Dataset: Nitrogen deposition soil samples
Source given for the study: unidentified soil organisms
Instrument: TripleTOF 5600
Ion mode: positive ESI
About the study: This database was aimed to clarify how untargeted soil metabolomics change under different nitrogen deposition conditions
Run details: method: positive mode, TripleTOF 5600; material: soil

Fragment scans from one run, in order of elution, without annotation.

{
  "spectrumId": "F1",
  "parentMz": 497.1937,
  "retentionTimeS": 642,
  "peak_mz": [440.1519,367.1340],
  "h": [1.00,0.63]
}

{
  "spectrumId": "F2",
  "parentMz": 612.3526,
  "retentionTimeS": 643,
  "peak_mz": [397.3465,612.3482,355.0643,577.5004,357.0771,356.0612,107.0501,147.0815,181.0872,269.0085,426.3938,267.0057,559.5073,133.0644,402.9856,163.0795,576.5148,223.1310,268.0063,159.0783,361.1545,119.0883,266.9922,594.5344,594.5585,141.0923,163.0694,282.0548],
  "h": [1.00,0.97,0.71,0.57,0.39,0.32,0.24,0.23,0.23,0.22,0.20,0.19,0.18,0.16,0.15,0.15,0.14,0.13,0.12,0.12,0.11,0.10,0.09,0.09,0.09,0.09,0.07,0.06]
}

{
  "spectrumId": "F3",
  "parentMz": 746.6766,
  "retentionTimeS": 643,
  "peak_mz": [665.5981,701.6202,384.3271,401.3514,683.6036,276.2690,746.6720,669.6251,355.2969,387.3520,693.6103,687.6334,666.6013,548.5013],
  "h": [1.00,0.55,0.34,0.32,0.24,0.10,0.09,0.06,0.04,0.03,0.03,0.03,0.02,0.02]
}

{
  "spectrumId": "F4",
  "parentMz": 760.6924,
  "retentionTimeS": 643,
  "peak_mz": [665.5947,701.6180,401.3531,384.3258,750.5439,683.6121,750.5748,760.6872,697.6522,666.6052,683.5656,355.2990,683.6556],
  "h": [1.00,0.53,0.29,0.26,0.21,0.20,0.09,0.06,0.03,0.02,0.02,0.02,0.02]
}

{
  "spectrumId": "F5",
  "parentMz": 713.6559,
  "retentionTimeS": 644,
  "peak_mz": [695.6383,386.3394,412.3567,429.3807,403.3637,403.3807,524.4662,414.3713,105.0683,384.3308,695.5723,696.6320,395.3303],
  "h": [1.00,0.42,0.24,0.17,0.11,0.09,0.06,0.05,0.05,0.03,0.03,0.03,0.02]
}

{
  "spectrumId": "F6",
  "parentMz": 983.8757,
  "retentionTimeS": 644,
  "peak_mz": [665.5928,983.8816,384.3265,401.3512,965.8638,683.5982,367.2906,683.6218,666.6187,947.8616,947.8223,355.2966,215.1729,117.0715,966.8823,538.5161,131.0860,367.3080],
  "h": [1.00,0.96,0.42,0.26,0.25,0.11,0.10,0.09,0.05,0.04,0.03,0.03,0.03,0.02,0.02,0.02,0.02,0.02]
}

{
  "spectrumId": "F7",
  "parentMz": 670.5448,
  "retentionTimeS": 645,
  "peak_mz": [652.5821,635.5300,446.3800,635.4754,308.2593,653.5256,386.3488,653.4714,652.6341,387.3355,106.0512,670.5351,611.4471,413.3084,404.3637,636.5013,123.1170,387.3244,161.1290,341.3021,280.2548,652.6064,634.5803,95.0871,387.3485,369.2980],
  "h": [1.00,0.95,0.83,0.66,0.63,0.58,0.54,0.42,0.42,0.35,0.27,0.25,0.24,0.20,0.20,0.16,0.14,0.13,0.12,0.12,0.11,0.08,0.08,0.08,0.06,0.06]
}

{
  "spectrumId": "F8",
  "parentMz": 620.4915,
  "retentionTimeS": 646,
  "peak_mz": [620.5001,352.2597,602.4874,334.2378,334.2546,584.4899,585.4846,124.0042,223.1299,71.0879],
  "h": [1.00,0.59,0.47,0.31,0.30,0.28,0.19,0.04,0.03,0.02]
}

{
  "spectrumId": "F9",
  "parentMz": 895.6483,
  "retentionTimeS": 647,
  "peak_mz": [895.6451,195.0376,665.5976,413.3812,701.6126,784.5845,386.3370,683.6505,401.3508,384.3221,701.5770],
  "h": [1.00,0.74,0.46,0.30,0.28,0.20,0.14,0.14,0.11,0.05,0.05]
}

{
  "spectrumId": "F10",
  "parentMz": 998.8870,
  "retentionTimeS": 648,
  "peak_mz": [413.3738,981.8560,681.5728,665.6025,981.8082,963.8372,395.3713,384.3083,665.5677,683.6223,413.4130,401.3401,401.3569,395.3566,384.3293,97.0644,683.5714,681.5966,665.5471],
  "h": [1.00,0.97,0.39,0.29,0.25,0.22,0.15,0.10,0.10,0.09,0.05,0.05,0.05,0.03,0.03,0.02,0.02,0.02,0.02]
}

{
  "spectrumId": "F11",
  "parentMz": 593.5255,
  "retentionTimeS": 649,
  "peak_mz": [593.5178,575.5122,557.5073,557.4772,331.2715,539.4801,529.4979,333.2883,349.2821,511.5047,575.4670,558.5026,575.5420,576.4586,558.4485,539.5195,125.0703,93.0708,69.0707,137.1342,299.2276],
  "h": [1.00,0.36,0.30,0.15,0.13,0.12,0.12,0.09,0.07,0.06,0.05,0.05,0.04,0.03,0.03,0.03,0.02,0.02,0.02,0.02,0.01]
}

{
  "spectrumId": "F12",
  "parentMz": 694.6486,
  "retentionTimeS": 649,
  "peak_mz": [413.3790,676.6833,384.4086,383.3894,658.5854,97.0652,410.4232,395.3823,676.7168,649.6517,410.4075,477.3551,423.3199,311.3280],
  "h": [1.00,0.35,0.18,0.12,0.09,0.07,0.07,0.07,0.06,0.05,0.04,0.03,0.02,0.02]
}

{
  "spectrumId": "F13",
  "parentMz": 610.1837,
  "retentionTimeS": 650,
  "peak_mz": [355.0692,610.1827,266.9988,281.0515,221.0841,400.9836,73.0479,147.0648,415.0359,326.9654,356.0702,371.1010,489.0495,577.1292,207.0330],
  "h": [1.00,0.54,0.30,0.29,0.27,0.16,0.10,0.09,0.08,0.06,0.05,0.04,0.03,0.02,0.02]
}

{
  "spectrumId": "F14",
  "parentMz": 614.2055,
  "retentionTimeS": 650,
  "peak_mz": [357.0700,359.0685,358.0692,356.0706,266.9995,355.0710,283.0494,268.9955,223.0813,281.0512,221.0860,73.0479,284.0500,400.9909,282.0529,222.0825,268.0027,224.0841,147.0659,581.1446,148.0635,402.9716,372.0954,270.0039,404.9878,402.9924,225.0848,327.9592],
  "h": [1.00,0.62,0.40,0.29,0.25,0.25,0.25,0.22,0.22,0.20,0.17,0.17,0.15,0.11,0.11,0.10,0.10,0.09,0.09,0.08,0.07,0.07,0.06,0.06,0.05,0.05,0.05,0.05]
}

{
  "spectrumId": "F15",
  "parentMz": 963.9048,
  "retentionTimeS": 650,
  "peak_mz": [963.9047,645.6275,945.8933,663.6399,381.3831,927.8748,364.3570],
  "h": [1.00,0.58,0.18,0.14,0.08,0.07,0.02]
}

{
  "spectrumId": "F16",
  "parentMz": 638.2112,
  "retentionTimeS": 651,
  "peak_mz": [638.2183,620.6094,621.4826,603.4969,46.0670,382.3866,381.3849,334.2373,603.4565,355.3659,335.2498,620.4851,602.5804,296.3347,262.2571,356.3786,101.1160,395.1905,603.5474,159.1140,353.2559,100.1120,358.2952,352.2430,621.5209,620.5392,85.0995,602.5488],
  "h": [1.00,0.93,0.37,0.26,0.22,0.17,0.16,0.14,0.13,0.13,0.12,0.09,0.09,0.07,0.06,0.06,0.05,0.05,0.05,0.05,0.05,0.05,0.04,0.04,0.04,0.04,0.04,0.04]
}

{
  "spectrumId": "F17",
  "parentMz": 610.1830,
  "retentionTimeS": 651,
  "peak_mz": [355.0674,610.1780,266.9977,281.0492,221.0825,400.9814,73.0478,147.0650,415.0339,326.9637,371.0953,207.0310,356.0655,489.0492],
  "h": [1.00,0.42,0.37,0.31,0.29,0.17,0.11,0.11,0.08,0.06,0.03,0.03,0.03,0.02]
}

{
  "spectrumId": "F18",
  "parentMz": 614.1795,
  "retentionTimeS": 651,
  "peak_mz": [614.1756,357.0660,359.0711,266.9992,358.0674,355.0690,356.0717,147.0639,281.0514,283.0487,221.0824,268.9970,73.0476,284.0507,223.0841,400.9811,270.9932,417.0243,402.9869,285.0129,285.0553,222.0854,269.9961,149.0608,267.9995,419.0237,330.9603,282.0509],
  "h": [1.00,0.49,0.33,0.31,0.25,0.20,0.18,0.18,0.17,0.17,0.16,0.15,0.13,0.12,0.10,0.10,0.10,0.10,0.09,0.09,0.09,0.08,0.06,0.06,0.06,0.06,0.05,0.05]
}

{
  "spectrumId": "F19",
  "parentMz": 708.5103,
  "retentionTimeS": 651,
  "peak_mz": [663.4541,708.5101,607.3888,551.3261,495.2651,439.2019,664.4518,383.1351],
  "h": [1.00,0.63,0.62,0.49,0.47,0.13,0.03,0.03]
}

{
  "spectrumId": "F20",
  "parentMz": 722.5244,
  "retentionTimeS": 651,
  "peak_mz": [722.5233,663.4517,607.3890,495.2662,551.3286,439.2010,60.0838,383.1403,664.4620,708.6807,708.6046],
  "h": [1.00,0.89,0.65,0.59,0.53,0.19,0.06,0.05,0.03,0.02,0.02]
}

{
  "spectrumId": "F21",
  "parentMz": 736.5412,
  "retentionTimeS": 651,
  "peak_mz": [736.5396,495.2668,74.0976,551.3290,663.4547,439.2034,607.3846,663.4248,439.2307,383.1355,607.4180,327.0764,551.3665,383.1531,46.0664],
  "h": [1.00,0.42,0.41,0.19,0.18,0.09,0.09,0.06,0.05,0.04,0.03,0.02,0.02,0.02,0.01]
}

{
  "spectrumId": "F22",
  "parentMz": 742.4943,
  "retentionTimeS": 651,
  "peak_mz": [80.0507,663.4534,742.4933,607.3912,551.3281,495.2672,439.2021],
  "h": [1.00,0.60,0.54,0.33,0.23,0.20,0.06]
}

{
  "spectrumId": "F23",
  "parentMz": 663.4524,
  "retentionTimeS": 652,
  "peak_mz": [495.2621,551.3243,607.3862,663.4475,439.2011,552.3335,383.1393,327.0772,608.3902,496.2678,440.2085],
  "h": [1.00,0.94,0.74,0.51,0.41,0.26,0.18,0.09,0.05,0.05,0.02]
}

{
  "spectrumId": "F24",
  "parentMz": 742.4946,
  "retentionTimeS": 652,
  "peak_mz": [80.0504,663.4522,742.4930,607.3896,551.3273,495.2647,439.2020,664.4632],
  "h": [1.00,0.66,0.53,0.40,0.27,0.25,0.06,0.03]
}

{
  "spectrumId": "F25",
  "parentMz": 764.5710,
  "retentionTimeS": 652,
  "peak_mz": [102.1284,764.5748,495.2661,663.4516,607.3889,551.3279,439.1968,664.4479,80.0508,383.1410,102.0923,100.1131,439.2246,665.4490],
  "h": [1.00,0.42,0.36,0.33,0.26,0.22,0.09,0.05,0.04,0.04,0.03,0.03,0.02,0.02]
}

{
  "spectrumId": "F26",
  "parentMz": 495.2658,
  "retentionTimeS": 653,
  "peak_mz": [495.2613,327.0753,439.1986,383.1387,57.0740],
  "h": [1.00,0.60,0.58,0.46,0.04]
}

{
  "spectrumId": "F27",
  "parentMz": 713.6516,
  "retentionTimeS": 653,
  "peak_mz": [695.6404,685.4316,414.3718,384.3308,431.4010,713.6510,401.3563,686.4162,105.0708,386.3350,695.5701],
  "h": [1.00,0.94,0.38,0.20,0.15,0.15,0.14,0.06,0.04,0.03,0.03]
}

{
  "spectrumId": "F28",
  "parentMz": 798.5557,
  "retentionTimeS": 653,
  "peak_mz": [136.1122,607.3828,663.4618,495.2655,551.3199,663.4318,91.0556,594.5158,121.0891,538.5198,776.5674,136.0590,136.0712],
  "h": [1.00,0.20,0.20,0.14,0.13,0.10,0.07,0.04,0.03,0.02,0.02,0.02,0.02]
}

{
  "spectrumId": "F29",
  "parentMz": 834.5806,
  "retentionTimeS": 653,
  "peak_mz": [663.4504,607.3876,495.2633,439.2052,663.4118,551.3378,664.4654,136.1124,686.4143,607.4362,551.3167,171.1539,172.1615,281.0585,241.2153,496.2617,172.1106,172.1254],
  "h": [1.00,0.59,0.33,0.16,0.16,0.15,0.15,0.12,0.12,0.07,0.07,0.07,0.04,0.04,0.04,0.03,0.03,0.03]
}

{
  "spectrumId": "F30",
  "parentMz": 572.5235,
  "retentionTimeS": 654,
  "peak_mz": [554.5101,572.5188,282.2793,536.4988,300.2878,264.2686,265.2490,518.4877,252.2671,270.2805,60.0453,254.2869,272.2541],
  "h": [1.00,0.44,0.38,0.23,0.17,0.16,0.08,0.04,0.04,0.03,0.03,0.02,0.02]
}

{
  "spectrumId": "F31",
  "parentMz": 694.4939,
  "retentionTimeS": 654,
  "peak_mz": [663.4494,495.2646,607.3866,694.4893,676.6723,551.3379,551.3085,423.3079,547.4731,439.1963,424.3691,609.3997,282.2728,382.3801,553.3489,423.3666,383.1411,676.5948,665.4501,123.1150,607.4381,547.5146,496.2581,413.3636],
  "h": [1.00,0.45,0.39,0.27,0.22,0.21,0.16,0.16,0.15,0.12,0.09,0.08,0.05,0.05,0.03,0.03,0.03,0.03,0.03,0.03,0.02,0.02,0.02,0.02]
}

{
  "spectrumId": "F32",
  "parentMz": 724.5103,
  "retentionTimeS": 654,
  "peak_mz": [664.4586,608.3928,552.3309,496.2656,665.4584,551.3273,495.2661,609.3959,553.3403,607.3867,663.4481,497.2729,724.5149,440.2038,439.2016,383.1461],
  "h": [1.00,0.45,0.38,0.37,0.35,0.15,0.15,0.14,0.11,0.10,0.10,0.09,0.08,0.06,0.05,0.02]
}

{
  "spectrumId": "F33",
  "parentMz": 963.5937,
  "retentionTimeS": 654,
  "peak_mz": [645.6259,663.6355,945.8851,301.1595,927.8945,381.3828,685.4265,724.5984,364.3568],
  "h": [1.00,0.26,0.24,0.11,0.11,0.10,0.09,0.09,0.03]
}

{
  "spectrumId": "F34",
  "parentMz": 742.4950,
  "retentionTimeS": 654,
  "peak_mz": [80.0505,663.4532,742.4955,607.3911,495.2657,551.3286,439.2050],
  "h": [1.00,0.58,0.52,0.31,0.24,0.24,0.05]
}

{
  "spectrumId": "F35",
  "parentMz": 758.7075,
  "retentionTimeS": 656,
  "peak_mz": [695.6414,735.6271,384.3277,414.3778,401.3543,713.6439,735.6655,665.5839,713.6708,184.0724,431.3896,431.4068,735.6003,105.0745,696.6641,736.6152,663.5776,561.5008,713.7054,94.0668,341.0143,695.5983,589.5414],
  "h": [1.00,0.71,0.24,0.24,0.22,0.20,0.15,0.14,0.09,0.09,0.08,0.08,0.07,0.06,0.06,0.05,0.05,0.04,0.04,0.03,0.02,0.02,0.02]
}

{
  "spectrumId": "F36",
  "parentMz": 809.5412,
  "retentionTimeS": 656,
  "peak_mz": [724.5978,147.0909,663.4794,384.3299,773.6519,724.6296,414.3648,146.1124],
  "h": [1.00,0.91,0.39,0.34,0.30,0.12,0.09,0.05]
}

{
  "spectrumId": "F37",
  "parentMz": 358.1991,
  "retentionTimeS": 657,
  "peak_mz": [80.0498,46.0669,46.0719,45.0358],
  "h": [1.00,0.29,0.14,0.03]
}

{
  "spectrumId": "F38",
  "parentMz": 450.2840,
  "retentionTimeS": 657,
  "peak_mz": [133.0636,181.0842,147.0801,135.0805,223.1267,107.0487,105.0694,433.2514,117.0688,349.1665,165.0880,91.0556,189.1225,109.0650,119.0880,391.2112,121.0687,173.0839,145.0626,433.2699],
  "h": [1.00,0.72,0.64,0.24,0.22,0.19,0.18,0.17,0.14,0.12,0.09,0.06,0.06,0.05,0.05,0.04,0.03,0.03,0.03,0.02]
}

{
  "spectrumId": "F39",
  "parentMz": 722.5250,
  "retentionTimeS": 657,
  "peak_mz": [722.5268,663.4504,607.3899,495.2645,551.3231,439.2015,60.0827,496.2775,381.3801],
  "h": [1.00,0.74,0.46,0.36,0.35,0.06,0.06,0.02,0.02]
}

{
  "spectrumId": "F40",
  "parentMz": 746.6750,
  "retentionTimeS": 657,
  "peak_mz": [665.5964,384.3258,701.6152,401.3533,683.6107,746.6711,551.3333,693.6174,693.6503,495.2502,367.3052,355.3008,299.2508,439.2046,184.0732,729.6642],
  "h": [1.00,0.51,0.49,0.32,0.19,0.08,0.05,0.05,0.04,0.04,0.03,0.03,0.03,0.02,0.02,0.02]
}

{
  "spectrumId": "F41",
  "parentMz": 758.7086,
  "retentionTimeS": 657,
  "peak_mz": [695.6392,713.6497,384.3245,414.3747,401.3596,431.4009,695.6825,701.6309,695.5959,665.6099,401.3427,184.0740,686.4191,758.7103,701.5932,74.0972,105.0718,355.2898,758.6981,325.2743,663.5778],
  "h": [1.00,0.48,0.41,0.33,0.22,0.18,0.13,0.10,0.09,0.08,0.08,0.06,0.05,0.04,0.04,0.03,0.02,0.02,0.02,0.02,0.02]
}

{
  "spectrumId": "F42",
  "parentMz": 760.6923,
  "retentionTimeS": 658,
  "peak_mz": [665.5959,723.5963,401.3509,701.5974,384.3232,701.6257,683.6037,760.6929,697.6502,367.3001,702.6152,715.6597,683.5640],
  "h": [1.00,0.73,0.33,0.27,0.25,0.25,0.20,0.11,0.04,0.04,0.04,0.03,0.02]
}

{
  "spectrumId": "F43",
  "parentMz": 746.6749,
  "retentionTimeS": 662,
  "peak_mz": [665.5955,701.6140,549.4824,384.3250,401.3503,285.2409,339.2879,683.6054,355.2975,669.6206,567.4940,702.6017,386.3372],
  "h": [1.00,0.46,0.36,0.32,0.29,0.21,0.20,0.17,0.05,0.03,0.02,0.02,0.02]
}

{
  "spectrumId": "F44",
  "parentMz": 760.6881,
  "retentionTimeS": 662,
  "peak_mz": [665.5996,701.6174,384.3275,401.3538,683.6107,760.6812,355.3025,683.5825,367.2963,184.0749,385.3251,683.6487,679.6252,647.6099],
  "h": [1.00,0.56,0.42,0.34,0.18,0.17,0.06,0.05,0.03,0.03,0.03,0.02,0.02,0.02]
}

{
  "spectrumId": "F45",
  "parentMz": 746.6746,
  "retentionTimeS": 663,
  "peak_mz": [665.5973,701.6230,384.3281,401.3519,549.4927,683.6028,285.2443,339.2913,746.6785,355.2985,702.6216,669.6162,666.6074,367.2975,105.0700,729.6509,385.3376,567.5059],
  "h": [1.00,0.52,0.45,0.33,0.28,0.20,0.17,0.15,0.09,0.05,0.05,0.03,0.03,0.03,0.02,0.02,0.02,0.02]
}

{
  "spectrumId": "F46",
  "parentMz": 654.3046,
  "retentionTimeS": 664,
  "peak_mz": [654.2983,133.0676,163.0748,636.5707,105.0689,145.0646,455.1850,107.0506,121.0681,207.1059,563.2533,131.0873,321.1519,319.1378,279.0981,171.0781,339.1470,337.2873,333.1497,239.1057,91.0565,131.0465,249.0872,60.0821,177.0929,159.0857,119.0469,115.0526],
  "h": [1.00,0.11,0.11,0.09,0.09,0.08,0.07,0.06,0.06,0.05,0.04,0.04,0.03,0.03,0.03,0.03,0.03,0.02,0.02,0.02,0.02,0.02,0.01,0.01,0.01,0.01,0.01,0.01]
}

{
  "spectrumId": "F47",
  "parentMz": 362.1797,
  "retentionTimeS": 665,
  "peak_mz": [345.1503,155.0693,173.0795,111.0435,217.0982,83.0488,80.0515,113.0614,101.0592],
  "h": [1.00,0.43,0.35,0.20,0.18,0.12,0.06,0.06,0.03]
}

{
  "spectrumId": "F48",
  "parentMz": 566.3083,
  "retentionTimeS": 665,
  "peak_mz": [264.2689,548.5184,530.4907,177.0938,484.4887,294.2773,295.1339,500.4772,278.2709,276.2654,83.0871,265.2507,107.0483,163.0738,548.4944,133.0664,105.0708,395.1865,79.0575,278.2880,276.2888],
  "h": [1.00,0.54,0.43,0.40,0.38,0.34,0.20,0.19,0.14,0.14,0.13,0.09,0.09,0.07,0.07,0.07,0.06,0.06,0.05,0.05,0.05]
}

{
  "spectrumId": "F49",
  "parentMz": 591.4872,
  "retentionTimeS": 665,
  "peak_mz": [591.4896,388.3558,304.2628,346.3144,346.2979,574.2864,173.0809,339.2396,574.3945,297.2042,292.2365,370.3527,178.1620,381.2916,201.1189,266.2788,94.0683,552.5175,381.2707,71.0873],
  "h": [1.00,0.83,0.77,0.42,0.21,0.11,0.09,0.08,0.07,0.07,0.06,0.06,0.05,0.05,0.03,0.02,0.02,0.02,0.02,0.02]
}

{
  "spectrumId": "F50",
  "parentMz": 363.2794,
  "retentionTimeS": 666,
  "peak_mz": [363.2761,186.1256,176.1408,146.0950,346.1592,170.0933,171.1064,188.1392,131.0742,111.0465,134.0963,130.0627,80.0502,217.1094,144.0812,162.1347,155.0682,321.2198,84.0565],
  "h": [1.00,0.99,0.17,0.16,0.10,0.09,0.07,0.06,0.05,0.05,0.05,0.04,0.04,0.03,0.03,0.03,0.03,0.03,0.02]
}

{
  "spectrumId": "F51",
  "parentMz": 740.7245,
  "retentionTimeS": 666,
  "peak_mz": [681.6464,645.6274,663.6394,381.3816,383.3941,663.6607,682.6412,364.3551,647.6171,647.6713,100.1122,381.4069,467.4018],
  "h": [1.00,0.99,0.24,0.22,0.09,0.08,0.07,0.06,0.05,0.05,0.04,0.02,0.02]
}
